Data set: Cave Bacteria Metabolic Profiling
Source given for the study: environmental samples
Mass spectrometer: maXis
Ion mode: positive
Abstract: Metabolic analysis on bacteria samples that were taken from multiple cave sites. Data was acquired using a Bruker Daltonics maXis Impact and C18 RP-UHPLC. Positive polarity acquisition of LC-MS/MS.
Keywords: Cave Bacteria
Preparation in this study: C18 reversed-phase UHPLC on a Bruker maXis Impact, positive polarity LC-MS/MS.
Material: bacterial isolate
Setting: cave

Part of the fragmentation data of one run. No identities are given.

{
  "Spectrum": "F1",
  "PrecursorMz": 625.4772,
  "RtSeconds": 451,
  "m_z": [622.028, 623.031, 540.004, 327.229, 477.987, 558.014, 541.010, 393.968, 455.985, 413.973, 475.991, 321.239, 331.953],
  "abundance": [9999, 4995, 1715, 1570, 561, 558, 548, 536, 381, 327, 327, 311, 302]
}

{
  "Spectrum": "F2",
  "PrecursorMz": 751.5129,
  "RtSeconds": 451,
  "m_z": [751.515, 321.237, 147.113, 103.077, 367.029, 162.904, 309.194, 454.054, 163.110, 209.119, 267.273, 549.168, 124.898, 171.090, 379.052, 381.180, 133.085, 247.018, 453.253, 671.250, 133.108, 453.270],
  "abundance": [9999, 1068, 992, 775, 746, 699, 671, 643, 633, 614, 614, 614, 605, 595, 595, 595, 586, 586, 586, 586, 576, 576]
}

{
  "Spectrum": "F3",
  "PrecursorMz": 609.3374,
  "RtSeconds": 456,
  "m_z": [609.340, 327.228, 328.226, 313.212, 325.209, 349.231, 345.241, 504.596, 99.080, 359.250, 211.075, 543.866, 210.109, 249.128, 269.116, 295.196, 308.044, 281.113, 379.115, 402.975, 143.090, 305.979],
  "abundance": [9999, 2215, 1689, 773, 636, 554, 499, 493, 485, 479, 438, 438, 424, 424, 417, 417, 410, 390, 390, 390, 383, 383]
}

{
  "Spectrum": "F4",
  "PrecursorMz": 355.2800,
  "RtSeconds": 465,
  "m_z": [355.282, 97.047, 145.102, 113.081, 99.068, 123.081, 142.948, 116.080, 211.202, 77.005, 315.213, 149.135, 249.253, 76.052, 122.009, 171.025, 224.151, 215.254, 309.211, 324.320, 259.109, 298.209],
  "abundance": [9999, 1294, 1167, 883, 799, 799, 746, 726, 684, 673, 662, 652, 652, 641, 641, 641, 631, 610, 610, 610, 599, 599]
}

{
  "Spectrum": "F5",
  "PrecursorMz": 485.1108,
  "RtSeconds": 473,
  "m_z": [485.112, 299.063, 301.059, 223.064, 323.165, 357.068, 225.049, 207.029, 285.009, 209.029, 236.159, 283.044, 281.054, 214.008, 271.984, 467.245, 151.147, 284.049, 287.003, 169.151, 281.247, 482.820],
  "abundance": [9999, 2529, 2387, 1959, 1472, 1378, 1223, 1092, 1092, 1033, 1021, 998, 879, 855, 855, 843, 820, 820, 820, 807, 796, 796]
}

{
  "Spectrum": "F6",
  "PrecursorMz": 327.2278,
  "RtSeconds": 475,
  "m_z": [327.228, 83.048, 165.147, 207.040, 286.313, 156.111, 197.128, 188.121, 147.077, 114.095, 101.065, 260.089, 165.128, 251.238, 285.282, 283.203, 215.884, 147.019, 190.141, 191.184, 194.076, 325.214],
  "abundance": [9999, 1555, 859, 859, 847, 834, 821, 809, 771, 759, 746, 733, 721, 708, 708, 695, 683, 670, 670, 670, 670, 670]
}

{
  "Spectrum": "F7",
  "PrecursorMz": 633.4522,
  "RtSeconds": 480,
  "m_z": [633.453, 352.250, 351.248, 305.247, 327.225, 328.230, 301.142, 353.215, 376.052, 261.125, 365.135, 302.147, 321.236, 109.108, 339.194, 338.175, 216.057, 284.821, 416.257, 620.481, 203.100, 185.890],
  "abundance": [9999, 1110, 834, 711, 705, 619, 589, 515, 515, 496, 496, 490, 472, 460, 448, 435, 423, 423, 417, 411, 392, 386]
}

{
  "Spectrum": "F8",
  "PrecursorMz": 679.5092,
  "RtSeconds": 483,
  "m_z": [351.250, 352.252, 305.244, 677.480, 349.269, 306.246, 349.235],
  "abundance": [9999, 2541, 1592, 996, 741, 403, 368]
}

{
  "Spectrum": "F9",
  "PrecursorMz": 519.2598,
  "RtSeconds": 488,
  "m_z": [519.258, 363.170, 307.108, 364.174, 251.044, 308.111, 419.230, 180.098, 231.121, 283.262, 321.246, 138.131, 289.162, 352.245, 290.837, 233.894, 317.975, 347.008, 308.003, 470.357, 199.145, 267.235],
  "abundance": [9999, 1202, 817, 653, 581, 474, 322, 222, 206, 206, 184, 170, 152, 152, 150, 147, 145, 145, 143, 141, 138, 134]
}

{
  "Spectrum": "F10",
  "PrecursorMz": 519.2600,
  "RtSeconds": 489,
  "m_z": [519.260, 251.046, 307.107, 363.168, 364.176, 419.235, 475.300, 101.043, 252.046, 308.113, 365.175, 351.245, 185.080, 363.231, 195.082, 495.932, 97.062, 318.089, 509.157, 250.064, 183.087, 232.020],
  "abundance": [9999, 1271, 1230, 1194, 658, 626, 508, 463, 409, 390, 386, 381, 359, 331, 300, 300, 295, 286, 277, 272, 268, 268]
}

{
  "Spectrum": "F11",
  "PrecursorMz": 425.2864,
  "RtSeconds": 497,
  "m_z": [425.284, 309.082, 97.100, 404.178, 106.026, 265.091, 355.071, 275.232, 181.057, 214.022, 303.221, 342.234, 345.100, 176.985, 324.323, 319.285, 247.143, 153.071, 365.192, 253.008, 302.146, 398.325],
  "abundance": [9999, 474, 392, 392, 382, 366, 366, 346, 341, 321, 310, 310, 310, 305, 300, 295, 290, 285, 285, 280, 280, 280]
}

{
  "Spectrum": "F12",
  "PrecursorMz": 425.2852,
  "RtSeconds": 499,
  "m_z": [425.286, 280.015, 273.156, 384.241, 160.989, 325.326, 332.207, 324.324, 398.091, 389.344, 243.215, 281.177, 283.756, 95.085, 215.100, 268.158, 271.171, 318.291, 195.077, 198.031, 333.113, 365.181],
  "abundance": [9999, 1161, 945, 890, 877, 877, 877, 864, 850, 837, 823, 823, 810, 796, 782, 769, 769, 756, 742, 742, 742, 742]
}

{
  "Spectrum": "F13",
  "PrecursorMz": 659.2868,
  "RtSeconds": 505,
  "m_z": [659.283, 327.227, 353.257, 383.248, 325.226, 333.280, 134.043, 383.178, 201.136, 301.140, 305.232, 373.232, 173.067, 378.297, 210.991, 367.132, 378.074, 230.113, 273.116, 314.987, 328.231, 475.570],
  "abundance": [9999, 2490, 1376, 983, 970, 957, 931, 917, 878, 865, 865, 865, 852, 852, 839, 839, 839, 826, 826, 826, 826, 826]
}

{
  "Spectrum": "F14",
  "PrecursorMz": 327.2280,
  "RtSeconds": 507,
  "m_z": [327.229, 325.215, 312.238, 121.102, 79.054, 187.070, 297.136, 121.045, 95.088, 215.893, 125.094, 169.138, 303.124, 310.250, 98.979, 176.980, 196.122, 93.068, 167.086, 281.180, 115.967, 125.060],
  "abundance": [9999, 2469, 2098, 2077, 1461, 1461, 1420, 1399, 1378, 1338, 1317, 1276, 1235, 1235, 1214, 1214, 1173, 1152, 1152, 1111, 1091, 1091]
}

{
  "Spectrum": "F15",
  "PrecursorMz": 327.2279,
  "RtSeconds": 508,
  "m_z": [327.228, 325.214, 123.117, 110.096, 98.985, 147.113, 175.152, 137.135, 222.832, 105.095, 78.902, 186.025, 95.086, 212.881, 229.194, 93.076, 195.085, 284.144, 185.091, 214.878, 266.994, 183.117],
  "abundance": [9999, 2108, 1182, 1102, 1086, 1070, 1070, 1054, 1054, 1038, 1022, 1006, 991, 991, 991, 958, 958, 958, 942, 911, 895, 878]
}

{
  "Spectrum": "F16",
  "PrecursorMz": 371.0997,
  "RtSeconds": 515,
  "m_z": [285.008, 266.999, 299.058, 281.050, 268.979, 286.010, 287.003, 283.032, 268.000, 250.965, 133.012, 265.021, 300.062, 167.054, 355.068, 269.982, 301.061, 270.970, 327.231, 225.042, 251.967, 133.099],
  "abundance": [9999, 7533, 3203, 3134, 2522, 1964, 1611, 1401, 1239, 1186, 996, 935, 935, 850, 793, 672, 632, 563, 547, 543, 522, 498]
}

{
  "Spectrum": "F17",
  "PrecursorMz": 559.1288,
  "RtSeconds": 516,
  "m_z": [559.130, 223.063, 357.067, 299.058, 225.041, 301.211, 358.067, 301.059, 287.005, 224.063, 355.067, 225.060, 283.044, 227.040, 285.009, 302.057, 356.069, 302.215, 300.059, 268.997, 286.010, 226.047],
  "abundance": [9999, 1621, 1598, 1306, 1304, 1301, 1069, 988, 962, 917, 824, 724, 724, 717, 699, 665, 626, 566, 524, 500, 498, 477]
}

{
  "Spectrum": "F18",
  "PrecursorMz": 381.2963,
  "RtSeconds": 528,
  "m_z": [338.338, 303.301, 135.116, 163.144, 95.083, 97.102, 99.056, 99.009, 100.074, 191.184, 134.091, 247.252, 85.105, 265.259, 184.170, 192.873, 309.162, 282.287, 342.182, 149.131, 325.179, 321.152],
  "abundance": [9999, 8925, 8256, 7987, 7382, 5771, 5771, 5434, 5234, 5102, 4765, 4697, 4631, 4563, 4428, 4428, 4428, 4362, 4362, 4294, 4294, 4160]
}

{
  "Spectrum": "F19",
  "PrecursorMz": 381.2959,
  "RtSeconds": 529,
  "m_z": [381.291, 109.102, 135.118, 107.087, 379.219, 338.344, 127.046, 153.124, 191.178, 275.163, 337.097, 98.058, 111.077, 162.988, 97.102, 95.100, 187.111, 185.865, 179.048, 321.318, 363.325, 267.169],
  "abundance": [9999, 7914, 5991, 5346, 4865, 4331, 4065, 3957, 3957, 3957, 3903, 3742, 3742, 3689, 3635, 3584, 3584, 3530, 3476, 3476, 3476, 3423]
}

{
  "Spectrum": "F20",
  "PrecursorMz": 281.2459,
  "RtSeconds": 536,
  "m_z": [149.023, 93.070, 209.193, 150.025, 143.088, 165.070, 121.031, 228.160, 215.893, 236.883, 107.086, 138.061, 236.122, 80.960, 121.100, 181.063, 209.126, 149.060, 161.136, 198.123, 189.129, 137.063],
  "abundance": [9999, 1600, 1518, 1368, 1258, 1258, 1218, 1203, 998, 998, 944, 903, 862, 834, 834, 821, 821, 793, 793, 793, 780, 766]
}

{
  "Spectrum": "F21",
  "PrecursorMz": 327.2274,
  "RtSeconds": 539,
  "m_z": [327.228, 325.209, 135.118, 217.066, 228.100, 186.106, 238.059, 167.101, 223.105, 109.097, 147.067, 103.073, 301.217, 161.098, 269.129, 221.135, 287.157, 98.075, 186.226, 315.047, 180.098, 219.175],
  "abundance": [9999, 1103, 1091, 1016, 954, 917, 917, 879, 867, 843, 818, 781, 768, 756, 756, 743, 743, 719, 719, 719, 706, 706]
}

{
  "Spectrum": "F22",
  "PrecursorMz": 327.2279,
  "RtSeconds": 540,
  "m_z": [327.227, 325.211, 103.071, 163.145, 119.086, 142.122, 183.114, 121.104, 223.161, 233.888, 83.086, 228.175, 199.024, 87.044, 208.108, 215.196, 230.233, 243.881, 149.133, 186.215, 271.207, 205.190],
  "abundance": [9999, 947, 799, 799, 787, 787, 787, 775, 750, 750, 726, 726, 713, 701, 701, 701, 701, 701, 689, 689, 676, 664]
}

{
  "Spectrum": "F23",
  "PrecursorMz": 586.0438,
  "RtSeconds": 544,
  "m_z": [558.017, 586.045, 475.987, 393.964, 321.238, 327.232, 113.101, 559.020, 247.943, 146.006, 260.015, 134.084, 309.954, 310.994, 341.211, 168.000, 308.232, 245.153, 494.436, 131.959, 177.130, 268.982],
  "abundance": [9999, 3589, 1636, 1345, 1306, 1200, 989, 976, 950, 937, 884, 857, 857, 831, 805, 792, 792, 778, 778, 752, 752, 752]
}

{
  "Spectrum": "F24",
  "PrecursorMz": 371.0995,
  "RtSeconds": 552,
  "m_z": [285.007, 266.997, 299.060, 268.977, 281.049, 267.998, 286.009, 283.027, 287.005, 301.060, 149.043, 270.975, 300.057, 250.969, 269.979, 167.054, 284.028, 165.167, 147.066, 225.043, 339.035, 163.111],
  "abundance": [9999, 9306, 6435, 5087, 4228, 2693, 2671, 2373, 1898, 1843, 1733, 1733, 1479, 1269, 1203, 1170, 1159, 1148, 971, 960, 773, 762]
}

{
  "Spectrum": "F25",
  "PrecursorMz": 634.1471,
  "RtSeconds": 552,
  "m_z": [634.146, 357.067, 359.065, 358.065, 223.062, 225.059, 224.066, 287.009, 356.069, 302.059, 362.028, 283.045, 433.087, 227.040, 282.049, 355.068, 226.044, 288.008, 363.024, 300.064, 299.058, 286.008],
  "abundance": [9999, 1954, 1326, 1218, 1198, 1077, 817, 790, 733, 726, 638, 618, 618, 614, 614, 594, 547, 506, 476, 466, 439, 429]
}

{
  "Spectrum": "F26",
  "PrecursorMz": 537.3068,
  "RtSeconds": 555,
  "m_z": [537.305, 256.263, 535.318, 284.293, 283.274, 311.290, 145.111, 118.086, 123.100, 144.076, 98.105, 128.996, 238.252, 255.160, 122.099, 122.955, 203.100, 207.139, 363.174, 447.074, 159.088, 153.086],
  "abundance": [9999, 2319, 1643, 1352, 1305, 1072, 909, 897, 816, 792, 781, 769, 757, 757, 723, 711, 711, 711, 688, 688, 664, 652]
}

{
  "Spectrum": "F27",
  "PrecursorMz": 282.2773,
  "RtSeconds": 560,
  "m_z": [163.112, 241.160, 201.129, 150.027, 95.083, 240.268, 93.035, 241.194, 134.112, 138.000, 133.094, 213.176, 214.129, 91.052, 122.033, 134.094, 234.088, 161.095, 192.894, 135.083, 239.096, 265.113],
  "abundance": [9999, 9454, 7981, 7595, 7362, 6821, 6742, 6663, 6435, 6202, 5969, 5889, 5889, 5736, 5582, 5503, 5503, 5423, 5423, 5349, 5270, 5270]
}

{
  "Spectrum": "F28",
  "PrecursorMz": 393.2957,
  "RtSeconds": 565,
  "m_z": [149.023, 393.293, 150.025, 167.034, 229.158, 347.310, 93.069, 289.124, 110.019],
  "abundance": [9999, 1935, 1174, 677, 436, 386, 355, 306, 302]
}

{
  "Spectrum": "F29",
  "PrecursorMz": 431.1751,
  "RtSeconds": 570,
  "m_z": [431.176, 415.144, 417.154, 416.152, 429.314, 194.991, 145.065, 189.128, 181.040, 109.103, 343.149, 203.131, 401.149, 123.111, 387.152, 212.892, 257.192, 402.663, 144.081, 253.090, 271.164, 180.976],
  "abundance": [9999, 773, 469, 430, 299, 281, 221, 209, 203, 200, 194, 188, 185, 182, 182, 179, 179, 179, 176, 173, 173, 170]
}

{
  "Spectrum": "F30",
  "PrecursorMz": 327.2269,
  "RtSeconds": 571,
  "m_z": [327.227, 325.216, 256.266, 93.069, 284.294, 114.088, 307.230, 84.943, 228.280, 98.963, 238.878, 324.324, 159.136, 172.170, 209.193, 301.275, 167.086, 253.901, 102.088, 286.296, 121.104, 242.158],
  "abundance": [9999, 2610, 1997, 1435, 1435, 1240, 1227, 1162, 1058, 966, 940, 940, 914, 914, 887, 887, 875, 862, 835, 835, 823, 809]
}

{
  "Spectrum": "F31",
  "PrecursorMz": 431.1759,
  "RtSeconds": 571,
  "m_z": [431.176, 416.152, 415.144, 429.319, 197.014, 101.046, 119.081, 97.101, 194.108, 251.040, 175.072, 199.005, 247.170, 376.394, 231.175, 264.188, 268.089, 268.122, 390.747, 161.097, 209.204, 387.109],
  "abundance": [9999, 1444, 1001, 728, 606, 559, 512, 472, 419, 373, 367, 367, 361, 361, 355, 355, 349, 349, 344, 338, 338, 332]
}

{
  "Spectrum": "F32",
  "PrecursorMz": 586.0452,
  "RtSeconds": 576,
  "m_z": [558.014, 586.044, 475.985, 582.899, 559.019, 455.983, 583.405, 233.115, 373.968, 413.976, 175.146, 219.182, 373.035, 494.007, 301.145, 206.963, 269.946, 284.291, 308.012, 248.991, 195.090, 219.011],
  "abundance": [9999, 3781, 2527, 1935, 1905, 1669, 1669, 1492, 1359, 1344, 1196, 1152, 1122, 1063, 1048, 1019, 1005, 1005, 989, 975, 945, 945]
}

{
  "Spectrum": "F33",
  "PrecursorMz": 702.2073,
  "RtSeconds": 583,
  "m_z": [355.067, 223.063, 299.059, 356.067, 359.025, 285.007, 225.042, 429.085, 371.098, 281.050, 357.067, 297.080, 341.016, 360.030, 301.061, 266.998, 445.118, 226.043, 300.058, 224.064, 207.032, 430.091],
  "abundance": [9999, 4992, 4978, 4033, 3884, 3764, 3091, 2741, 2325, 2241, 2151, 1816, 1415, 1278, 1255, 1196, 1185, 1050, 935, 921, 912, 904]
}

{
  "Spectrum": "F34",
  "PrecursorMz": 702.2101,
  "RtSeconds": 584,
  "m_z": [355.068, 223.062, 359.027, 356.069, 281.050, 357.063, 299.061, 341.015, 429.087, 285.010, 207.031, 371.100, 266.999, 297.084, 225.041, 300.065, 226.040, 282.049, 224.061, 430.092, 431.080, 361.024],
  "abundance": [9999, 5258, 5234, 4953, 4492, 4423, 4123, 3886, 3801, 2878, 2553, 2477, 2203, 1990, 1827, 1699, 1588, 1545, 1434, 1340, 1263, 1067]
}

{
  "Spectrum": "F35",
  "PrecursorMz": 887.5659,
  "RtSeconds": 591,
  "m_z": [887.565, 388.271, 405.384, 425.379, 355.231, 594.572, 263.104, 385.140, 286.130, 313.123, 146.907, 267.075, 621.410, 455.095, 190.899, 387.171, 593.996, 233.127, 333.268, 427.135, 483.346, 771.283],
  "abundance": [9999, 977, 766, 737, 699, 690, 661, 594, 575, 575, 555, 555, 555, 517, 508, 508, 508, 489, 489, 489, 489, 489]
}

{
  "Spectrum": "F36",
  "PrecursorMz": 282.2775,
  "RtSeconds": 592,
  "m_z": [201.126, 150.022, 145.098, 199.112, 240.263, 177.129, 197.130, 201.164, 149.022, 116.110, 147.123, 197.999, 150.039, 124.090, 171.113, 109.100, 151.093, 105.999, 159.082, 189.131, 215.148, 119.083],
  "abundance": [9999, 8578, 6479, 6357, 6049, 5864, 5615, 5615, 5556, 5429, 5185, 5063, 4753, 4567, 4567, 4506, 4382, 4260, 4260, 4260, 4260, 4196]
}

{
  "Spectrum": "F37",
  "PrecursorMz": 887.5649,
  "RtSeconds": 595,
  "m_z": [887.565, 387.271, 370.261, 175.133, 244.232, 823.340, 157.126, 186.122, 865.279, 113.124, 123.120, 466.118, 226.900, 151.193, 372.271, 571.312, 146.052, 190.904, 686.542, 194.108, 381.160, 388.272],
  "abundance": [9999, 319, 197, 152, 152, 142, 140, 140, 140, 138, 136, 134, 132, 130, 126, 125, 123, 121, 119, 113, 113, 113]
}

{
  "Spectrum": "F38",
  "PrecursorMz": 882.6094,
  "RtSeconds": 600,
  "m_z": [369.261, 387.273, 145.050, 207.208, 225.219, 370.262, 125.137, 355.251, 109.025, 127.040, 137.133, 374.261, 109.101, 111.112, 299.256, 388.277, 226.281, 373.261, 99.040, 151.149, 357.254, 374.295],
  "abundance": [9999, 8676, 5317, 3571, 3025, 2954, 2812, 2673, 2531, 2419, 1842, 1814, 1716, 1589, 1490, 1477, 1224, 1139, 1111, 1111, 1097, 1097]
}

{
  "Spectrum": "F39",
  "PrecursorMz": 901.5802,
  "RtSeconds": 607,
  "m_z": [901.579, 387.290, 166.129, 175.133, 369.257, 284.049, 343.230, 137.130, 253.096, 367.115, 185.889, 496.076, 569.157, 146.912, 329.173, 342.762, 351.245, 537.496, 497.210, 145.046, 659.216, 111.112],
  "abundance": [9999, 710, 560, 546, 491, 457, 450, 430, 430, 430, 423, 416, 416, 410, 410, 410, 410, 403, 396, 389, 389, 382]
}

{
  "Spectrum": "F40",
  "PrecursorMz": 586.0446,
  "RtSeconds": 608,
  "m_z": [558.013, 586.047, 475.993, 559.017, 455.995, 393.965, 309.958, 206.171, 289.953, 265.068, 175.138, 331.000, 168.004, 192.892, 311.255, 123.014, 190.915, 421.233, 583.400, 351.976, 248.974, 411.980],
  "abundance": [9999, 5244, 3457, 2661, 1737, 1721, 1608, 1315, 1266, 1152, 1136, 1120, 1104, 1088, 1071, 1055, 1055, 1055, 1039, 1006, 990, 990]
}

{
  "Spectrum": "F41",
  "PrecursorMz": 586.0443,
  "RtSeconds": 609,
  "m_z": [558.015, 586.046, 393.976, 413.985, 475.987, 559.008, 494.014, 541.041, 245.193, 294.991, 135.120, 166.101, 331.953, 327.067, 435.977, 186.970, 211.141, 279.200, 282.147, 371.968, 455.980, 219.113],
  "abundance": [9999, 2719, 1262, 1164, 1044, 1044, 947, 827, 816, 816, 740, 740, 696, 685, 685, 674, 674, 674, 674, 674, 674, 664]
}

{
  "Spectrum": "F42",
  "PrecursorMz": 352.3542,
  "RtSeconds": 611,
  "m_z": [352.354, 86.098, 95.060, 123.085, 167.979, 129.012, 201.158, 109.064, 217.004, 139.051, 280.303, 153.128, 336.094, 217.148, 99.076, 183.089, 249.218, 284.296, 135.085, 162.093, 233.086, 122.057],
  "abundance": [9999, 827, 688, 557, 549, 540, 532, 516, 516, 508, 500, 491, 491, 483, 475, 475, 475, 475, 467, 467, 467, 459]
}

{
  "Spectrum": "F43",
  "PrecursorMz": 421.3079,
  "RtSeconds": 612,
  "m_z": [421.307, 365.244, 366.249, 309.183, 310.186, 253.125, 367.258, 403.338, 248.212, 119.084, 233.144, 212.058, 251.045, 312.199, 185.012, 114.120, 262.018, 311.178, 218.171, 405.265, 241.148, 336.283],
  "abundance": [9999, 2298, 1279, 1042, 441, 310, 299, 204, 186, 175, 175, 173, 173, 173, 157, 155, 155, 152, 150, 150, 147, 147]
}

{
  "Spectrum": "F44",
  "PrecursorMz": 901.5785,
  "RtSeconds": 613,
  "m_z": [901.581, 313.273, 370.262, 387.271, 899.882, 617.206, 739.547, 359.214, 372.281, 129.046, 442.216, 331.290, 389.271, 527.314, 853.539, 275.990, 312.269, 165.065, 352.237, 99.046, 207.207, 406.073],
  "abundance": [9999, 173, 126, 117, 113, 104, 103, 102, 96, 95, 89, 86, 83, 81, 79, 77, 77, 76, 76, 74, 74, 74]
}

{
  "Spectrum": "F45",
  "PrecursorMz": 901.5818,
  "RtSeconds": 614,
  "m_z": [901.581, 207.209, 388.276, 370.263, 387.273, 145.047, 388.305, 369.263, 226.232, 154.138, 95.098, 127.035, 99.040, 175.130, 110.104, 415.314, 208.219, 371.268, 190.906, 245.240, 153.167, 180.848],
  "abundance": [9999, 223, 175, 148, 132, 122, 120, 113, 107, 106, 101, 85, 80, 78, 76, 75, 73, 73, 69, 67, 66, 66]
}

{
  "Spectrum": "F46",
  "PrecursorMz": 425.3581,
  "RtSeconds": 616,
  "m_z": [425.356, 423.268, 335.220, 109.099, 212.866, 311.111, 157.099, 334.154, 143.004, 210.005, 155.008, 109.068, 190.994, 185.053, 293.221, 366.248, 189.002, 182.995, 185.007, 338.141, 341.285, 125.067],
  "abundance": [9999, 1452, 1387, 1319, 1286, 1286, 1172, 1105, 1072, 1056, 1039, 1023, 1023, 1006, 1006, 1006, 990, 973, 957, 957, 957, 924]
}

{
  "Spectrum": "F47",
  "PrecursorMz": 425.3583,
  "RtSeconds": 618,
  "m_z": [425.357, 98.070, 261.173, 275.057, 99.100, 369.126, 81.069, 319.334, 113.063, 152.993, 167.137, 422.347, 423.328, 114.086, 203.106, 379.202, 253.071, 299.233, 147.115, 187.146, 119.082, 204.081],
  "abundance": [9999, 765, 703, 703, 693, 693, 662, 662, 651, 641, 641, 631, 620, 610, 590, 590, 558, 558, 548, 548, 538, 538]
}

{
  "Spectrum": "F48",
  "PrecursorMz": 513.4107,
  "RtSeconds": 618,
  "m_z": [513.410, 318.786, 284.266, 309.812, 219.173, 495.174, 174.999, 414.286, 168.996, 299.872, 395.184, 287.835, 123.118, 153.044, 307.169, 374.422, 465.377, 228.226, 268.845, 279.007, 251.045, 410.805],
  "abundance": [9999, 763, 731, 591, 575, 525, 517, 493, 484, 484, 484, 476, 468, 468, 468, 460, 460, 452, 452, 452, 443, 443]
}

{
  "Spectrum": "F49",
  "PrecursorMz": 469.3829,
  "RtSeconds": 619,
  "m_z": [469.384, 329.174, 466.526, 467.529, 89.062, 247.202, 255.210, 155.070, 109.106, 185.088, 167.078, 378.275, 238.971, 253.134, 136.064, 167.032, 177.019, 415.796, 233.129, 299.119, 415.132, 268.060],
  "abundance": [9999, 1428, 1428, 1415, 1131, 1033, 976, 948, 933, 933, 919, 919, 905, 905, 877, 848, 848, 820, 806, 806, 806, 792]
}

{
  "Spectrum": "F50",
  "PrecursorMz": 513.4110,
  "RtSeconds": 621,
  "m_z": [513.409, 318.788, 290.823, 336.791, 209.110, 349.408, 293.205, 308.197, 453.793, 208.088, 426.828, 217.206, 145.063, 338.335, 83.088, 307.120, 285.116, 345.155, 190.904, 231.940, 259.243, 336.076],
  "abundance": [9999, 1387, 1055, 1015, 814, 763, 744, 713, 713, 693, 693, 673, 663, 663, 653, 653, 643, 633, 623, 613, 613, 613]
}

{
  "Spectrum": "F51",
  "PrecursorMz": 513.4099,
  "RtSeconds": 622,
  "m_z": [513.411, 343.224, 153.096, 245.162, 226.894, 109.104, 346.230, 189.131, 117.052, 394.757, 88.076, 444.812, 217.971, 217.804, 371.217, 201.167, 285.079, 313.250, 331.214, 274.269, 379.823, 511.127],
  "abundance": [9999, 1105, 654, 620, 595, 586, 569, 561, 552, 552, 544, 544, 527, 518, 518, 501, 501, 501, 501, 493, 493, 476]
}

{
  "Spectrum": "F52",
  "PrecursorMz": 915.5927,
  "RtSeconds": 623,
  "m_z": [915.597, 521.379, 421.225, 859.730, 266.079, 127.037, 616.811, 329.180, 438.804, 203.179, 233.135, 438.200, 181.953, 716.679, 191.167, 312.308, 386.746, 599.303, 759.378, 206.885, 372.229, 97.922],
  "abundance": [9999, 953, 784, 615, 606, 596, 596, 566, 566, 556, 546, 536, 526, 526, 516, 516, 507, 496, 496, 477, 477, 467]
}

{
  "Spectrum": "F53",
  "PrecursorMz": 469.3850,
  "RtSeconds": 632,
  "m_z": [469.384, 375.250, 303.207, 133.085, 386.199, 157.081, 217.033, 84.042, 369.362, 287.173, 355.262, 466.530, 467.531, 190.997, 333.130, 200.995, 265.178, 268.223, 301.137, 383.119, 152.995, 270.310],
  "abundance": [9999, 808, 764, 710, 688, 644, 644, 622, 611, 601, 601, 568, 568, 557, 546, 535, 535, 535, 524, 513, 491, 491]
}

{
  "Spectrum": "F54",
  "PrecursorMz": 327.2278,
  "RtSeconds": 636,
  "m_z": [327.229, 215.887, 325.212, 243.888, 230.871, 192.876, 185.128, 210.886, 217.880, 216.890, 220.867, 228.899, 202.158, 284.300, 177.046, 144.140, 281.053, 204.863, 133.101, 118.970, 193.868, 234.895],
  "abundance": [9999, 1551, 1472, 1227, 1025, 815, 798, 788, 788, 745, 692, 657, 631, 631, 613, 605, 605, 596, 587, 570, 561, 552]
}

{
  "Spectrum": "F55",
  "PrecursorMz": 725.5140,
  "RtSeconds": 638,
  "m_z": [725.515, 483.291, 484.294, 299.258, 300.260, 485.288, 461.306, 91.038, 103.039, 137.132, 607.401, 127.039, 301.263, 685.427, 525.484, 686.443, 482.456, 97.062, 152.153, 187.040, 85.029, 425.284],
  "abundance": [9999, 2171, 662, 387, 300, 193, 185, 136, 134, 124, 107, 104, 103, 93, 92, 85, 84, 80, 78, 78, 77, 77]
}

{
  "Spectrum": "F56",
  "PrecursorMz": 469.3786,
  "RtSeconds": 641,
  "m_z": [469.382, 287.174, 203.021, 341.182, 195.988, 466.531, 157.011, 185.005, 189.003, 184.983, 113.974, 241.083, 153.005, 342.215, 225.075, 301.144, 156.141, 128.974, 214.255, 201.001, 345.170, 249.109],
  "abundance": [9999, 1728, 644, 521, 466, 454, 448, 442, 442, 423, 411, 411, 405, 399, 392, 386, 380, 374, 374, 368, 368, 362]
}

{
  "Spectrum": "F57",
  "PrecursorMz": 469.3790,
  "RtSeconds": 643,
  "m_z": [469.382, 287.170, 467.537, 133.084, 107.085, 284.184, 301.134, 211.092, 361.206, 314.804, 95.094, 104.974, 186.993, 291.971, 136.085, 181.051, 345.185, 285.160, 336.072, 467.300, 308.711, 215.038],
  "abundance": [9999, 1028, 940, 781, 701, 685, 685, 662, 645, 590, 582, 550, 526, 526, 518, 518, 518, 510, 510, 502, 494, 486]
}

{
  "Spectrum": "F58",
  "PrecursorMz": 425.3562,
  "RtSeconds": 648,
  "m_z": [425.359, 174.990, 157.018, 189.005, 170.999, 184.982, 188.026, 199.002, 195.070, 158.990, 173.008, 183.044, 325.143, 118.971, 186.985, 165.029, 185.016, 191.017, 203.063, 188.979, 102.064, 203.018],
  "abundance": [9999, 3720, 2663, 2262, 2241, 2241, 2241, 2220, 2157, 1966, 1817, 1797, 1797, 1649, 1586, 1543, 1543, 1543, 1543, 1522, 1438, 1438]
}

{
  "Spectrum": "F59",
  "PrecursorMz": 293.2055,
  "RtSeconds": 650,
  "m_z": [115.964, 117.958, 229.957, 107.089, 177.967, 94.074, 129.064, 157.101, 229.197, 95.085, 213.939, 185.977, 188.967, 231.941, 156.089, 126.968, 189.011, 211.945, 202.970, 118.970, 119.955, 161.100],
  "abundance": [9999, 6210, 1416, 1400, 1218, 1141, 1126, 1096, 1081, 1035, 1035, 959, 928, 913, 898, 882, 882, 882, 867, 853, 853, 853]
}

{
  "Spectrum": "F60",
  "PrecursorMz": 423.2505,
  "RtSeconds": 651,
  "m_z": [174.991, 156.977, 185.009, 116.973, 421.311, 177.010, 184.986, 359.210, 321.145, 174.016, 221.051, 376.256, 146.980, 189.016, 131.003, 201.035, 160.993, 141.025, 377.236, 421.231, 341.193, 146.061],
  "abundance": [9999, 8554, 7543, 5263, 5087, 4912, 4912, 4736, 4692, 4604, 4343, 4123, 4035, 4035, 3859, 3816, 3772, 3728, 3728, 3684, 3640, 3552]
}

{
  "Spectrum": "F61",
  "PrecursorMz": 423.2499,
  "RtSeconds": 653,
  "m_z": [421.229, 158.993, 189.003, 185.009, 174.991, 169.007, 341.198, 170.993, 173.009, 145.015, 172.965, 169.033, 321.147, 335.160, 187.025, 184.984, 176.983, 183.011, 146.980, 126.979, 359.203, 177.010],
  "abundance": [9999, 7260, 6918, 6786, 5288, 4526, 4526, 4367, 3789, 3132, 3105, 3051, 3051, 3027, 2895, 2868, 2815, 2815, 2790, 2763, 2737, 2710]
}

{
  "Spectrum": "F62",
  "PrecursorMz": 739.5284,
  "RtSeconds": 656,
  "m_z": [739.530, 483.289, 497.307, 484.290, 313.275, 299.259, 498.312, 203.051, 291.227, 185.015, 111.110, 97.105, 137.131, 485.291, 315.187, 497.220, 97.028, 321.244, 302.218, 319.224, 81.071, 251.174],
  "abundance": [9999, 1240, 754, 421, 368, 316, 259, 230, 187, 185, 183, 177, 175, 170, 160, 160, 158, 150, 142, 140, 134, 134]
}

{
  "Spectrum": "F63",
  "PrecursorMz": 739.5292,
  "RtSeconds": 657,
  "m_z": [739.529, 483.292, 497.305, 484.294, 299.256, 498.310, 313.270, 469.269, 461.304, 163.066, 95.094, 315.273, 85.031, 127.038, 183.069, 200.990, 137.070, 462.312, 305.847, 112.118, 103.048, 539.481],
  "abundance": [9999, 1648, 868, 389, 324, 315, 243, 209, 196, 174, 170, 169, 165, 159, 152, 150, 148, 146, 141, 137, 135, 132]
}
